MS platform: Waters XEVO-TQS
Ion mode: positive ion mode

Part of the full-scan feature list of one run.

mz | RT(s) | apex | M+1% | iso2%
514.762 | 275 | 1.3e8 | - | -
268.434 | 275 | 1.3e8 | - | -
515.146 | 275 | 1.3e8 | - | -
433.018 | 275 | 1.3e8 | - | -
433.082 | 275 | 1.3e8 | - | -
433.146 | 275 | 1.3e8 | - | -
433.210 | 275 | 1.3e8 | - | -
433.274 | 275 | 1.3e8 | - | -
432.954 | 275 | 1.3e8 | - | -
432.890 | 275 | 1.3e8 | - | -
432.378 | 275 | 1.3e8 | - | -
432.442 | 275 | 1.3e8 | - | -
432.506 | 275 | 1.3e8 | - | -
432.570 | 275 | 1.3e8 | - | -
432.634 | 275 | 1.3e8 | - | -
432.698 | 275 | 1.3e8 | - | -
432.762 | 275 | 1.3e8 | - | -
432.826 | 275 | 1.3e8 | - | -
515.274 | 275 | 1.3e8 | - | -
538.894 | 275 | 5.9e7 | - | -
538.830 | 275 | 5.9e7 | - | -
538.702 | 275 | 5.9e7 | - | -
538.958 | 275 | 5.7e7 | - | -
293.081 | 275 | 5.6e7 | - | -
538.766 | 275 | 5.6e7 | - | -
292.825 | 275 | 5.4e7 | - | -
292.953 | 275 | 5.3e7 | - | -
293.017 | 275 | 5.3e7 | - | -
539.022 | 275 | 5.1e7 | - | -
292.697 | 275 | 4.7e7 | - | -
292.761 | 275 | 4.7e7 | - | -
292.633 | 275 | 4.7e7 | - | -
539.150 | 275 | 4.6e7 | - | -
293.145 | 275 | 4.5e7 | - | -
292.569 | 275 | 4.2e7 | - | -
292.505 | 275 | 3.8e7 | - | -
292.441 | 275 | 3.1e7 | - | -
374.765 | 275 | 2.7e7 | - | -
128.997 | 278 | 8.4e7 | - | -
128.933 | 278 | 8.4e7 | - | -
128.805 | 278 | 8.1e7 | - | -
129.061 | 278 | 7.9e7 | - | -
128.741 | 278 | 7.2e7 | - | -
129.253 | 278 | 5.4e7 | - | -
292.889 | 278 | 4.9e7 | - | -
539.086 | 278 | 4.7e7 | - | -
129.317 | 278 | 3.1e7 | - | -
128.485 | 278 | 2.8e7 | - | -
140.137 | 304 | 2.7e7 | - | -
140.201 | 304 | 2.3e7 | - | -
140.073 | 307 | 2.7e7 | - | -
140.009 | 307 | 2.6e7 | - | -
139.881 | 307 | 2.5e7 | - | -
139.689 | 307 | 2.3e7 | - | -
268.050 | 310 | 3.0e7 | - | -
139.753 | 310 | 2.5e7 | - | -
139.817 | 316 | 2.6e7 | - | -
181.047 | 316 | 2.2e7 | - | -
139.945 | 320 | 2.6e7 | - | -
178.998 | 361 | 2.2e7 | - | -
267.986 | 364 | 3.2e7 | - | -
267.794 | 364 | 2.8e7 | - | -
758.891 | 370 | 2.9e7 | - | -
758.699 | 370 | 2.7e7 | - | -
759.083 | 373 | 2.7e7 | - | -
759.147 | 373 | 2.7e7 | - | -
267.666 | 373 | 2.6e7 | - | -
268.242 | 373 | 2.3e7 | - | -
758.955 | 376 | 2.9e7 | - | -
758.443 | 376 | 2.8e7 | - | -
759.851 | 376 | 2.6e7 | - | -
758.059 | 380 | 3.4e7 | - | -
759.211 | 380 | 2.5e7 | - | -
759.659 | 383 | 2.3e7 | - | -
757.867 | 386 | 3.6e7 | - | -
757.803 | 386 | 3.5e7 | - | -
757.611 | 386 | 3.3e7 | - | -
758.315 | 386 | 3.1e7 | - | -
757.547 | 386 | 3.0e7 | - | -
268.178 | 386 | 2.8e7 | - | -
758.379 | 386 | 2.8e7 | - | -
758.571 | 386 | 2.7e7 | - | -
759.787 | 386 | 2.4e7 | - | -
757.739 | 389 | 3.4e7 | - | -
757.419 | 389 | 2.2e7 | - | -
758.507 | 392 | 2.7e7 | - | -
759.915 | 392 | 2.5e7 | - | -
757.931 | 395 | 3.8e7 | - | -
757.675 | 395 | 3.5e7 | - | -
758.251 | 395 | 3.2e7 | - | -
759.275 | 395 | 2.5e7 | - | -
757.995 | 399 | 3.6e7 | - | -
758.187 | 399 | 3.4e7 | - | -
758.123 | 399 | 3.4e7 | - | -
758.827 | 399 | 3.0e7 | - | -
759.403 | 399 | 2.9e7 | - | -
758.763 | 399 | 2.9e7 | - | -
759.019 | 399 | 2.7e7 | - | -
757.483 | 399 | 2.7e7 | - | -
759.595 | 399 | 2.6e7 | - | -
759.531 | 399 | 2.4e7 | - | -
759.339 | 399 | 2.4e7 | - | -
759.467 | 399 | 2.3e7 | - | -
758.635 | 402 | 2.6e7 | - | -
268.114 | 408 | 2.9e7 | - | -
267.858 | 411 | 2.9e7 | - | -
178.806 | 424 | 2.2e7 | - | -
178.870 | 427 | 2.2e7 | - | -
267.922 | 430 | 3.1e7 | - | -
267.730 | 430 | 2.8e7 | - | -
178.934 | 437 | 2.5e7 | - | -
250.957 | 468 | 2.2e7 | - | -
250.829 | 468 | 2.2e7 | - | -
150.060 | 485 | 2.3e7 | - | -
578.196 | 485 | 2.1e7 | - | -
149.996 | 492 | 2.3e7 | - | -
150.253 | 492 | 2.2e7 | - | -
150.125 | 492 | 2.2e7 | - | -
149.868 | 492 | 2.1e7 | - | -
534.413 | 507 | 2.2e7 | - | -
534.093 | 514 | 2.1e7 | - | -
534.029 | 517 | 2.1e7 | - | -
534.157 | 542 | 2.2e7 | - | -
684.002 | 558 | 1.3e8 | - | -
683.938 | 558 | 1.3e8 | - | -
683.810 | 558 | 1.3e8 | - | -
684.066 | 558 | 1.3e8 | - | -
684.130 | 558 | 1.3e8 | - | -
683.682 | 558 | 1.3e8 | - | -
683.746 | 558 | 1.3e8 | - | -
683.618 | 558 | 1.3e8 | - | -
684.195 | 558 | 1.3e8 | - | -
684.450 | 558 | 1.3e8 | - | -
684.322 | 558 | 1.3e8 | - | -
683.554 | 558 | 1.2e8 | - | -
684.258 | 558 | 1.2e8 | - | -
684.387 | 558 | 1.2e8 | - | -
684.514 | 558 | 1.2e8 | - | -
684.963 | 558 | 1.1e8 | - | -
683.490 | 558 | 1.1e8 | - | -
684.643 | 558 | 1.1e8 | - | -
684.835 | 558 | 1.1e8 | - | -
684.771 | 558 | 1.1e8 | - | -
684.899 | 558 | 1.1e8 | - | -
684.706 | 558 | 1.1e8 | - | -
685.091 | 558 | 1.0e8 | - | -
684.579 | 558 | 1.0e8 | - | -
685.155 | 558 | 1.0e8 | - | -
685.027 | 558 | 1.0e8 | - | -
685.219 | 558 | 1.0e8 | - | -
685.411 | 558 | 9.7e7 | - | -
685.283 | 558 | 9.4e7 | - | -
685.475 | 558 | 9.2e7 | - | -
685.667 | 558 | 8.8e7 | - | -
685.539 | 558 | 8.7e7 | - | -
685.731 | 558 | 8.7e7 | - | -
685.859 | 558 | 8.7e7 | - | -
685.795 | 558 | 8.5e7 | - | -
685.603 | 558 | 8.5e7 | - | -
685.347 | 558 | 8.2e7 | - | -
686.051 | 558 | 8.2e7 | - | -
685.923 | 558 | 8.2e7 | - | -
683.426 | 558 | 8.1e7 | - | -
685.987 | 558 | 7.9e7 | - | -
686.115 | 558 | 7.8e7 | - | -
686.179 | 558 | 7.4e7 | - | -
686.243 | 558 | 6.7e7 | - | -
686.307 | 558 | 6.7e7 | - | -
686.371 | 558 | 5.7e7 | - | -
683.362 | 558 | 5.6e7 | - | -
686.499 | 558 | 5.5e7 | - | -
686.435 | 558 | 5.5e7 | - | -
686.563 | 558 | 4.6e7 | - | -
686.691 | 558 | 4.5e7 | - | -
686.819 | 558 | 4.4e7 | - | -
686.755 | 558 | 4.2e7 | - | -
686.627 | 558 | 4.2e7 | - | -
686.947 | 558 | 4.1e7 | - | -
686.883 | 558 | 4.0e7 | - | -
687.075 | 558 | 3.8e7 | - | -
687.011 | 558 | 3.7e7 | - | -
687.139 | 558 | 3.7e7 | - | -
687.203 | 558 | 3.6e7 | - | -
687.267 | 558 | 3.2e7 | - | -
683.298 | 558 | 2.9e7 | - | -
687.395 | 558 | 2.8e7 | - | -
687.331 | 558 | 2.6e7 | - | -
687.459 | 558 | 2.6e7 | - | -
687.779 | 558 | 2.4e7 | - | -
757.995 | 561 | 1.3e8 | - | -
757.355 | 561 | 9.6e7 | - | -
798.703 | 561 | 2.7e7 | - | -
798.575 | 561 | 2.4e7 | - | -
757.739 | 564 | 1.3e8 | - | -
759.531 | 564 | 1.3e8 | - | -
759.595 | 564 | 1.3e8 | - | -
759.723 | 564 | 1.3e8 | - | -
759.851 | 564 | 1.3e8 | - | -
758.891 | 564 | 1.3e8 | - | -
758.955 | 564 | 1.3e8 | - | -
759.019 | 564 | 1.3e8 | - | -
759.083 | 564 | 1.3e8 | - | -
759.147 | 564 | 1.3e8 | - | -
759.275 | 564 | 1.3e8 | - | -
757.931 | 564 | 1.3e8 | - | -
759.339 | 564 | 1.3e8 | - | -
757.867 | 564 | 1.3e8 | - | -
757.803 | 564 | 1.3e8 | - | -
757.675 | 564 | 1.3e8 | - | -
757.611 | 564 | 1.3e8 | - | -
757.547 | 564 | 1.3e8 | - | -
758.315 | 564 | 1.3e8 | - | -
758.379 | 564 | 1.3e8 | - | -
758.443 | 564 | 1.3e8 | - | -
758.507 | 564 | 1.3e8 | - | -
758.571 | 564 | 1.3e8 | - | -
758.635 | 564 | 1.3e8 | - | -
758.123 | 564 | 1.3e8 | - | -
758.059 | 564 | 1.3e8 | - | -
758.699 | 564 | 1.3e8 | - | -
758.187 | 564 | 1.3e8 | - | -
758.251 | 564 | 1.3e8 | - | -
758.763 | 564 | 1.3e8 | - | -
758.827 | 564 | 1.3e8 | - | -
757.483 | 564 | 1.3e8 | - | -
759.787 | 564 | 1.3e8 | - | -
759.211 | 564 | 1.3e8 | - | -
760.043 | 564 | 1.3e8 | - | -
759.403 | 564 | 1.3e8 | - | -
759.467 | 564 | 1.3e8 | - | -
759.659 | 564 | 1.3e8 | - | -
759.915 | 564 | 1.3e8 | - | -
759.979 | 564 | 1.3e8 | - | -
760.107 | 564 | 1.3e8 | - | -
760.171 | 564 | 1.3e8 | - | -
757.419 | 564 | 1.3e8 | - | -
760.235 | 564 | 1.2e8 | - | -
760.299 | 564 | 1.1e8 | - | -
760.363 | 564 | 1.0e8 | - | -
760.427 | 564 | 9.3e7 | - | -
760.491 | 564 | 9.3e7 | - | -
760.555 | 564 | 9.2e7 | - | -
760.811 | 564 | 8.2e7 | - | -
760.875 | 564 | 7.9e7 | - | -
760.619 | 564 | 7.8e7 | - | -
760.683 | 564 | 7.8e7 | - | -
760.747 | 564 | 7.6e7 | - | -
760.939 | 564 | 7.5e7 | - | -
761.003 | 564 | 7.2e7 | - | -
761.067 | 564 | 7.2e7 | - | -
761.131 | 564 | 6.8e7 | - | -
761.195 | 564 | 6.3e7 | - | -
761.259 | 564 | 5.7e7 | - | -
757.291 | 564 | 5.4e7 | - | -
761.323 | 564 | 5.3e7 | - | -
761.387 | 564 | 5.0e7 | - | -
761.451 | 564 | 4.8e7 | - | -
761.515 | 564 | 4.6e7 | - | -
761.771 | 564 | 4.2e7 | - | -
761.707 | 564 | 4.0e7 | - | -
761.643 | 564 | 4.0e7 | - | -
761.579 | 564 | 3.9e7 | - | -
762.027 | 564 | 3.9e7 | - | -
761.899 | 564 | 3.8e7 | - | -
761.963 | 564 | 3.7e7 | - | -
761.835 | 564 | 3.7e7 | - | -
762.091 | 564 | 3.5e7 | - | -
762.155 | 564 | 3.5e7 | - | -
798.895 | 564 | 3.0e7 | - | -
798.767 | 564 | 2.8e7 | - | -
762.219 | 564 | 2.7e7 | - | -
762.283 | 564 | 2.7e7 | - | -
798.639 | 564 | 2.6e7 | - | -
798.831 | 564 | 2.6e7 | - | -
798.959 | 564 | 2.6e7 | - | -
757.227 | 564 | 2.6e7 | - | -
762.347 | 564 | 2.5e7 | - | -
799.087 | 564 | 2.5e7 | - | -
762.411 | 564 | 2.4e7 | - | -
799.151 | 564 | 2.4e7 | - | -
799.023 | 564 | 2.4e7 | - | -
799.215 | 564 | 2.4e7 | - | -
799.471 | 564 | 2.3e7 | - | -
798.511 | 564 | 2.1e7 | - | -
832.114 | 571 | 1.3e8 | - | -
831.858 | 571 | 1.3e8 | - | -
831.986 | 571 | 1.3e8 | - | -
831.794 | 571 | 1.3e8 | - | -
831.922 | 571 | 1.3e8 | - | -
832.050 | 571 | 1.3e8 | - | -
831.666 | 571 | 1.3e8 | - | -
832.370 | 571 | 1.3e8 | - | -
831.730 | 571 | 1.3e8 | - | -
832.434 | 571 | 1.3e8 | - | -
832.178 | 571 | 1.3e8 | - | -
831.602 | 571 | 1.3e8 | - | -
832.498 | 571 | 1.3e8 | - | -
832.818 | 571 | 1.3e8 | - | -
832.882 | 571 | 1.3e8 | - | -
832.690 | 571 | 1.3e8 | - | -
832.306 | 571 | 1.3e8 | - | -
832.946 | 571 | 1.3e8 | - | -
833.010 | 571 | 1.3e8 | - | -
832.242 | 571 | 1.3e8 | - | -
831.538 | 571 | 1.3e8 | - | -
832.626 | 571 | 1.2e8 | - | -
832.562 | 571 | 1.2e8 | - | -
832.754 | 571 | 1.2e8 | - | -
833.074 | 571 | 1.2e8 | - | -
833.330 | 571 | 1.2e8 | - | -
833.266 | 571 | 1.2e8 | - | -
833.906 | 571 | 1.1e8 | - | -
833.394 | 571 | 1.1e8 | - | -
833.522 | 571 | 1.1e8 | - | -
833.842 | 571 | 1.1e8 | - | -
833.202 | 571 | 1.1e8 | - | -
833.714 | 571 | 1.1e8 | - | -
833.458 | 571 | 1.1e8 | - | -
833.586 | 571 | 1.1e8 | - | -
833.650 | 571 | 1.1e8 | - | -
833.970 | 571 | 1.1e8 | - | -
833.778 | 571 | 1.1e8 | - | -
833.138 | 571 | 1.1e8 | - | -
834.034 | 571 | 1.1e8 | - | -
831.474 | 571 | 1.1e8 | - | -
834.098 | 571 | 1.0e8 | - | -
834.226 | 571 | 9.2e7 | - | -
834.162 | 571 | 9.1e7 | - | -
834.290 | 571 | 8.5e7 | - | -
831.410 | 571 | 8.5e7 | - | -
834.354 | 571 | 8.1e7 | - | -
834.418 | 571 | 7.2e7 | - | -
834.482 | 571 | 6.9e7 | - | -
831.346 | 571 | 6.8e7 | - | -
834.738 | 571 | 6.3e7 | - | -
834.930 | 571 | 6.3e7 | - | -
834.802 | 571 | 6.3e7 | - | -
834.866 | 571 | 6.2e7 | - | -
834.546 | 571 | 6.2e7 | - | -
835.058 | 571 | 5.8e7 | - | -
834.610 | 571 | 5.7e7 | - | -
834.674 | 571 | 5.7e7 | - | -
834.994 | 571 | 5.7e7 | - | -
835.122 | 571 | 5.5e7 | - | -
835.186 | 571 | 5.1e7 | - | -
835.250 | 571 | 4.5e7 | - | -
835.314 | 571 | 4.2e7 | - | -
835.442 | 571 | 4.1e7 | - | -
831.282 | 571 | 4.1e7 | - | -
835.378 | 571 | 3.8e7 | - | -
835.506 | 571 | 3.8e7 | - | -
835.634 | 571 | 3.5e7 | - | -
835.890 | 571 | 3.3e7 | - | -
835.698 | 571 | 3.2e7 | - | -
835.570 | 571 | 3.1e7 | - | -
835.954 | 571 | 3.0e7 | - | -
836.146 | 571 | 2.9e7 | - | -
835.826 | 571 | 2.9e7 | - | -
835.762 | 571 | 2.8e7 | - | -
836.082 | 571 | 2.7e7 | - | -
836.018 | 571 | 2.7e7 | - | -
836.210 | 571 | 2.4e7 | - | -
542.606 | 571 | 2.2e7 | - | -
570.771 | 577 | 2.8e7 | - | -
570.003 | 580 | 2.7e7 | - | -
570.899 | 580 | 2.2e7 | - | -
570.835 | 583 | 2.4e7 | - | -
569.939 | 583 | 2.2e7 | - | -
612.825 | 634 | 2.2e7 | - | -
536.845 | 640 | 2.7e7 | - | -
537.101 | 640 | 2.6e7 | - | -
536.909 | 640 | 2.5e7 | - | -
535.437 | 640 | 2.5e7 | - | -
612.697 | 640 | 2.2e7 | - | -
612.761 | 640 | 2.2e7 | - | -
612.121 | 643 | 4.7e7 | - | -
535.949 | 643 | 4.7e7 | - | -
537.229 | 643 | 2.6e7 | - | -
612.569 | 643 | 2.5e7 | - | -
612.889 | 643 | 2.3e7 | - | -
611.161 | 647 | 5.2e7 | - | -
536.653 | 647 | 2.6e7 | - | -
537.037 | 647 | 2.5e7 | - | -
535.629 | 659 | 4.1e7 | - | -
536.589 | 659 | 2.6e7 | - | -
537.165 | 659 | 2.4e7 | - | -
612.633 | 659 | 2.4e7 | - | -
537.293 | 659 | 2.2e7 | - | -
536.013 | 662 | 4.8e7 | - | -
536.269 | 662 | 4.1e7 | - | -
536.973 | 662 | 2.6e7 | - | -
536.717 | 662 | 2.6e7 | - | -
613.081 | 662 | 2.2e7 | - | -
536.141 | 666 | 4.5e7 | - | -
537.934 | 666 | 2.1e7 | - | -
536.781 | 669 | 2.5e7 | - | -
613.017 | 669 | 2.1e7 | - | -
536.461 | 672 | 3.1e7 | - | -
536.525 | 675 | 2.8e7 | - | -
612.953 | 697 | 2.1e7 | - | -
